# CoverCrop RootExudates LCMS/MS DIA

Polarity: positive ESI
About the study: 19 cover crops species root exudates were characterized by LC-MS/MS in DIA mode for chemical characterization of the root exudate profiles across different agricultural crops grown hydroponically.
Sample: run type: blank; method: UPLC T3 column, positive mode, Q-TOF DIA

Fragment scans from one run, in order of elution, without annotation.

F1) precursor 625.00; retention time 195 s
#1 394.252: 22
#2 393.247: 100
#3 391.161: 4
#4 364.168: 5
#5 363.163: 24
#6 301.075: 12
#7 285.096: 7
#8 280.097: 10
#9 279.094: 43
#10 261.130: 4
#11 229.143: 7
#12 201.047: 47
#13 142.906: 4
#14 141.961: 4
#15 140.068: 7
#16 125.987: 4
#17 118.087: 4
#18 117.936: 5
#19 116.977: 9
#20 98.961: 6
#21 97.969: 22
#22 96.962: 13
#23 91.053: 4
#24 84.960: 92
#25 72.938: 5

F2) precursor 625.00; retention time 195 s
#1 394.249: 17
#2 393.247: 100
#3 363.162: 22
#4 301.075: 10
#5 285.096: 7
#6 280.098: 6
#7 279.094: 44
#8 229.139: 5
#9 202.051: 5
#10 201.047: 42
#11 142.908: 5
#12 140.070: 11
#13 125.985: 4
#14 117.934: 4
#15 116.977: 9
#16 98.963: 6
#17 97.969: 21
#18 96.961: 11
#19 84.960: 84
#20 72.938: 4

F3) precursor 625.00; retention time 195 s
#1 394.250: 20
#2 393.247: 100
#3 363.163: 26
#4 301.078: 10
#5 285.095: 6
#6 280.098: 7
#7 279.094: 44
#8 261.132: 5
#9 229.141: 6
#10 201.047: 42
#11 140.069: 9
#12 117.934: 5
#13 116.977: 9
#14 98.962: 6
#15 97.969: 20
#16 96.962: 11
#17 84.960: 73
#18 72.939: 4

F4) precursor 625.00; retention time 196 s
#1 394.250: 19
#2 393.247: 100
#3 363.163: 22
#4 301.075: 8
#5 285.095: 6
#6 280.097: 6
#7 279.094: 40
#8 261.132: 4
#9 229.141: 6
#10 201.047: 36
#11 140.069: 6
#12 116.976: 6
#13 98.961: 5
#14 97.969: 15
#15 96.961: 9
#16 84.960: 68

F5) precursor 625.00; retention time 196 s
#1 394.251: 19
#2 393.247: 100
#3 363.164: 22
#4 301.076: 7
#5 285.097: 6
#6 280.098: 6
#7 279.094: 32
#8 229.143: 4
#9 201.047: 31
#10 140.069: 8
#11 116.976: 6
#12 98.962: 5
#13 97.968: 12
#14 96.961: 9
#15 91.054: 4
#16 84.960: 57

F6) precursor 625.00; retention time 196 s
#1 394.254: 12
#2 393.248: 60
#3 363.165: 14
#4 301.075: 5
#5 279.094: 19
#6 201.047: 15
#7 116.977: 7
#8 100.077: 4
#9 97.969: 15
#10 96.962: 13
#11 84.960: 100
#12 60.987: 11
#13 58.065: 11
#14 56.943: 4
#15 55.934: 8

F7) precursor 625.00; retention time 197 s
#1 394.250: 17
#2 393.247: 100
#3 363.163: 22
#4 301.076: 6
#5 285.096: 5
#6 279.093: 22
#7 201.047: 20
#8 116.977: 4
#9 97.969: 9
#10 96.962: 7
#11 84.960: 41

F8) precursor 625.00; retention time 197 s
#1 394.249: 19
#2 393.247: 100
#3 363.162: 20
#4 279.094: 17
#5 201.047: 15
#6 97.969: 6
#7 84.960: 24

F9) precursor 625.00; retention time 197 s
#1 394.250: 19
#2 393.247: 100
#3 363.162: 18
#4 279.093: 11
#5 201.047: 10
#6 84.960: 18

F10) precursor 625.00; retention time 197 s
#1 394.250: 19
#2 393.247: 100
#3 363.162: 17
#4 279.093: 8
#5 201.047: 8
#6 84.960: 15

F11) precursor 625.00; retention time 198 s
#1 394.250: 19
#2 393.247: 100
#3 363.163: 16
#4 279.094: 9
#5 201.047: 8
#6 84.960: 16

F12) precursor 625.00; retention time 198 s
#1 394.251: 17
#2 393.248: 100
#3 363.162: 16
#4 279.094: 14
#5 201.047: 13
#6 97.969: 5
#7 96.962: 4
#8 84.960: 26

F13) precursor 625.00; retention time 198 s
#1 394.250: 18
#2 393.247: 100
#3 363.162: 17
#4 349.184: 9
#5 301.075: 4
#6 279.093: 24
#7 201.047: 23
#8 140.069: 5
#9 116.976: 4
#10 97.968: 7
#11 96.961: 6
#12 84.960: 42

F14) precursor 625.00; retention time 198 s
#1 394.251: 15
#2 393.247: 100
#3 391.161: 6
#4 363.163: 24
#5 349.183: 21
#6 305.156: 6
#7 301.074: 11
#8 280.098: 9
#9 279.094: 48
#10 259.115: 4
#11 229.142: 4
#12 202.050: 5
#13 201.046: 35
#14 141.960: 4
#15 140.067: 8
#16 117.935: 4
#17 116.977: 10
#18 100.076: 5
#19 97.969: 18
#20 96.962: 14
#21 91.056: 5
#22 84.960: 80

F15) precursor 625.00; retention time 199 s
#1 394.251: 8
#2 393.246: 52
#3 391.162: 8
#4 363.162: 24
#5 350.188: 4
#6 349.183: 39
#7 305.157: 5
#8 301.075: 13
#9 280.098: 7
#10 279.094: 54
#11 259.118: 6
#12 229.143: 7
#13 202.050: 5
#14 201.046: 53
#15 142.907: 4
#16 140.067: 8
#17 135.044: 6
#18 125.987: 5
#19 118.085: 4
#20 117.936: 5
#21 116.976: 11
#22 110.008: 4
#23 100.076: 6
#24 97.969: 22
#25 96.961: 13
#26 84.960: 100
#27 72.938: 4

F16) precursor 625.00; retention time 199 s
#1 393.246: 21
#2 391.160: 8
#3 363.163: 23
#4 350.188: 7
#5 349.183: 55
#6 305.159: 7
#7 301.077: 14
#8 280.096: 13
#9 279.093: 57
#10 259.117: 8
#11 229.142: 6
#12 202.051: 5
#13 201.047: 49
#14 141.959: 4
#15 140.069: 12
#16 138.965: 4
#17 135.045: 5
#18 118.087: 6
#19 116.977: 9
#20 113.964: 4
#21 100.077: 8
#22 98.963: 8
#23 97.970: 23
#24 96.962: 15
#25 91.054: 6
#26 84.960: 100
#27 72.938: 5

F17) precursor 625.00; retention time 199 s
#1 393.249: 10
#2 391.157: 8
#3 363.164: 27
#4 350.188: 11
#5 349.183: 73
#6 301.075: 14
#7 280.096: 10
#8 279.094: 63
#9 259.115: 7
#10 229.140: 6
#11 204.980: 5
#12 202.050: 8
#13 201.046: 54
#14 149.025: 5
#15 142.908: 5
#16 140.066: 8
#17 125.985: 6
#18 117.934: 5
#19 116.977: 13
#20 107.049: 4
#21 100.076: 7
#22 98.962: 6
#23 97.969: 23
#24 96.961: 16
#25 91.055: 5
#26 84.960: 100
#27 77.039: 6
#28 72.937: 4

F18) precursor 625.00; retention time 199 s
#1 391.158: 7
#2 385.146: 5
#3 363.164: 27
#4 350.187: 13
#5 349.184: 100
#6 305.159: 8
#7 301.077: 11
#8 280.098: 11
#9 279.094: 52
#10 259.117: 9
#11 229.140: 8
#12 204.979: 7
#13 202.050: 5
#14 201.047: 55
#15 183.033: 4
#16 140.069: 10
#17 117.936: 6
#18 116.977: 13
#19 110.011: 5
#20 100.077: 5
#21 98.962: 7
#22 97.969: 19
#23 96.961: 15
#24 84.960: 100

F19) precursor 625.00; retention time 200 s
#1 391.158: 9
#2 363.163: 23
#3 350.187: 12
#4 349.183: 100
#5 305.159: 6
#6 301.075: 11
#7 280.098: 8
#8 279.094: 43
#9 259.116: 8
#10 237.001: 4
#11 229.140: 5
#12 204.981: 9
#13 202.051: 4
#14 201.047: 42
#15 149.023: 4
#16 140.068: 9
#17 117.935: 5
#18 116.976: 6
#19 100.075: 5
#20 98.963: 5
#21 97.969: 17
#22 96.962: 13
#23 91.055: 5
#24 84.960: 82

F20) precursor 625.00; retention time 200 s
#1 391.156: 8
#2 363.162: 17
#3 350.188: 12
#4 349.184: 100
#5 301.077: 7
#6 280.097: 5
#7 279.094: 33
#8 259.117: 6
#9 204.981: 5
#10 201.047: 31
#11 140.068: 5
#12 116.977: 6
#13 100.075: 4
#14 97.969: 15
#15 96.961: 8
#16 84.960: 55

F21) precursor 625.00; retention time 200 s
#1 391.156: 7
#2 363.163: 13
#3 350.188: 13
#4 349.184: 100
#5 301.076: 9
#6 280.096: 6
#7 279.094: 32
#8 259.115: 6
#9 201.047: 31
#10 140.068: 6
#11 97.970: 13
#12 96.962: 8
#13 84.960: 50

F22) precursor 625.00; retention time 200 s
#1 391.158: 8
#2 363.163: 11
#3 350.187: 14
#4 349.183: 100
#5 301.077: 5
#6 279.094: 24
#7 259.115: 5
#8 201.047: 24
#9 140.070: 4
#10 116.977: 5
#11 97.969: 10
#12 96.961: 7
#13 84.960: 46

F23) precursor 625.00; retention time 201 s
#1 391.159: 8
#2 363.163: 10
#3 350.187: 13
#4 349.183: 100
#5 301.075: 5
#6 279.094: 20
#7 201.047: 19
#8 140.069: 5
#9 97.969: 8
#10 96.961: 5
#11 84.960: 39

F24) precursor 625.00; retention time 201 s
#1 391.158: 10
#2 363.163: 7
#3 350.187: 14
#4 349.183: 100
#5 301.077: 5
#6 279.094: 20
#7 201.047: 19
#8 97.969: 8
#9 84.960: 39

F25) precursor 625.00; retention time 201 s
#1 391.158: 8
#2 363.164: 6
#3 350.187: 13
#4 349.184: 100
#5 301.076: 4
#6 279.094: 18
#7 259.116: 5
#8 201.047: 19
#9 140.069: 5
#10 97.969: 8
#11 96.962: 7
#12 84.960: 35

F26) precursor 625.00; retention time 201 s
#1 391.157: 6
#2 363.162: 5
#3 350.187: 15
#4 349.184: 100
#5 301.076: 4
#6 279.094: 19
#7 201.047: 19
#8 140.069: 5
#9 97.969: 8
#10 96.962: 6
#11 84.960: 36

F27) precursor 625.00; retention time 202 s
#1 391.157: 6
#2 363.164: 5
#3 350.188: 14
#4 349.184: 100
#5 301.077: 4
#6 279.094: 18
#7 201.046: 16
#8 140.069: 5
#9 116.977: 4
#10 97.969: 8
#11 96.961: 6
#12 84.960: 34

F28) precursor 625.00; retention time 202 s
#1 391.159: 5
#2 363.165: 5
#3 350.187: 14
#4 349.184: 100
#5 279.094: 16
#6 259.117: 5
#7 201.047: 15
#8 97.969: 7
#9 96.961: 5
#10 84.960: 34

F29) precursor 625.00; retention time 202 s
#1 391.156: 5
#2 363.163: 6
#3 350.187: 13
#4 349.183: 100
#5 301.075: 4
#6 279.093: 17
#7 259.115: 5
#8 201.047: 16
#9 97.969: 7
#10 96.961: 5
#11 84.960: 31

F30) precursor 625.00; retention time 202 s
#1 391.158: 6
#2 363.164: 7
#3 350.188: 14
#4 349.184: 100
#5 301.075: 6
#6 279.093: 17
#7 259.117: 8
#8 201.047: 16
#9 97.969: 6
#10 96.962: 4
#11 84.960: 31
